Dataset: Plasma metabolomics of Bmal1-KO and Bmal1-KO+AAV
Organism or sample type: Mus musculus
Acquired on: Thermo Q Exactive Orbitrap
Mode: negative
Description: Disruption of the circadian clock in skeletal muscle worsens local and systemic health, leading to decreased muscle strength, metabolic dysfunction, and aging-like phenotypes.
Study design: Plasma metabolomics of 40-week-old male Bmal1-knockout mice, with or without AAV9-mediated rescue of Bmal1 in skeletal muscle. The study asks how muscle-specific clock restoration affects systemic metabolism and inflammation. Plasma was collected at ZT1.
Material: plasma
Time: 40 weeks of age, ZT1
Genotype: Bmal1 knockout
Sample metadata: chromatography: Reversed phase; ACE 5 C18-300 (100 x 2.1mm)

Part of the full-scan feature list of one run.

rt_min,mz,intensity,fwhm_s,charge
7.40,227.997,4.8e5,3,1
7.40,258.041,4.8e5,3,1
7.40,324.072,7.8e5,2,1
7.40,221.057,1.6e5,2,1
7.40,346.054,1.0e5,2,1
7.41,153.019,7.5e5,3,1
7.41,242.013,6.4e5,3,1
7.41,230.996,1.7e5,3,1
7.42,297.072,3.4e5,2,1
7.42,319.054,1.5e5,2,1
7.42,239.997,4.9e5,3,1
7.42,226.070,4.0e5,3,1
7.43,259.075,1.2e5,2,1
7.44,99.045,4.8e5,3,1
7.44,143.035,2.1e5,3,1
7.44,167.032,1.1e5,3,-
7.45,311.074,1.1e5,2,1
7.45,251.103,9.1e5,2,1
7.45,319.090,1.3e5,2,1
7.46,331.060,2.9e5,2,1
7.46,249.007,1.2e5,2,-
7.46,128.035,2.7e5,2,-
7.46,349.099,1.4e5,2,1
7.47,176.002,2.5e5,3,1
7.47,228.088,3.3e5,2,1
7.48,336.072,4.7e5,2,1
7.48,261.007,2.1e5,3,1
7.48,162.023,1.6e5,2,-
7.48,187.061,1.1e5,3,1
7.49,276.054,1.1e5,2,-
7.49,204.981,1.5e5,3,1
7.49,217.017,1.4e5,2,1
7.50,335.134,1.4e5,3,1
7.50,148.044,2.1e5,2,-
7.51,260.150,1.9e5,2,1
7.52,125.024,7.6e5,2,1
7.52,259.013,1.4e5,5,-
7.52,346.054,1.4e5,2,1
7.53,281.100,5.1e5,3,1
7.53,241.069,4.5e5,3,1
7.53,265.030,3.8e5,4,1
7.53,87.045,2.2e5,2,1
7.53,144.103,1.9e5,2,1
7.53,155.035,1.5e5,2,-
7.53,287.150,1.3e5,4,1
7.53,232.155,1.1e5,2,-
7.53,188.093,1.6e5,2,1
7.53,201.038,1.5e5,4,-
7.53,276.145,1.3e5,2,1
7.53,173.039,3.9e5,2,1
7.53,470.189,1.7e5,2,1
7.54,274.039,2.2e5,2,1
7.54,214.033,1.3e5,5,-
7.54,365.135,3.8e5,3,1
7.54,308.077,2.3e5,3,-
7.55,368.154,2.1e5,3,1
7.55,189.077,2.0e5,2,1
7.56,175.061,2.0e5,3,-
7.56,187.014,3.2e5,6,-
7.56,268.953,1.2e5,2,-
7.56,309.010,1.0e5,2,1
7.57,320.966,2.1e5,3,1
7.57,299.070,1.1e5,2,1
7.58,102.956,7.3e5,4,-
7.58,190.928,5.1e5,7,1
7.58,146.938,4.5e5,10,-
7.58,215.033,4.1e5,3,-
7.58,180.973,3.7e5,27,-
7.58,160.842,3.6e5,1,-
7.58,162.839,3.5e5,1,-
7.58,104.954,2.6e5,4,-
7.58,248.960,2.4e5,26,1
7.58,92.928,2.3e5,1,-
7.58,225.062,2.0e5,25,-
7.58,180.899,1.9e5,2,-
7.58,231.931,1.9e5,4,1
7.58,305.033,1.9e5,3,1
7.58,94.925,1.6e5,1,-
7.58,132.868,1.4e5,12,-
7.58,217.029,1.4e5,4,-
7.58,164.927,1.4e5,5,-
7.58,128.960,1.4e5,11,-
7.58,170.871,1.4e5,1,-
7.58,134.865,1.3e5,11,-
7.58,343.994,1.1e5,4,-
7.58,164.836,1.0e5,1,-
7.58,258.007,1.0e5,3,-
7.61,190.054,1.7e5,3,1
7.61,219.027,1.3e5,3,-
7.61,239.009,4.9e5,2,1
7.61,229.155,1.0e5,2,1
7.61,293.064,2.8e5,3,1
7.61,163.040,2.7e5,2,1
7.61,204.030,1.6e5,3,1
7.61,265.012,1.3e5,2,1
7.61,311.008,1.2e5,2,1
7.62,317.025,4.9e5,2,1
7.62,266.028,2.5e5,3,1
7.62,293.078,2.2e5,2,1
7.62,135.045,2.1e5,2,1
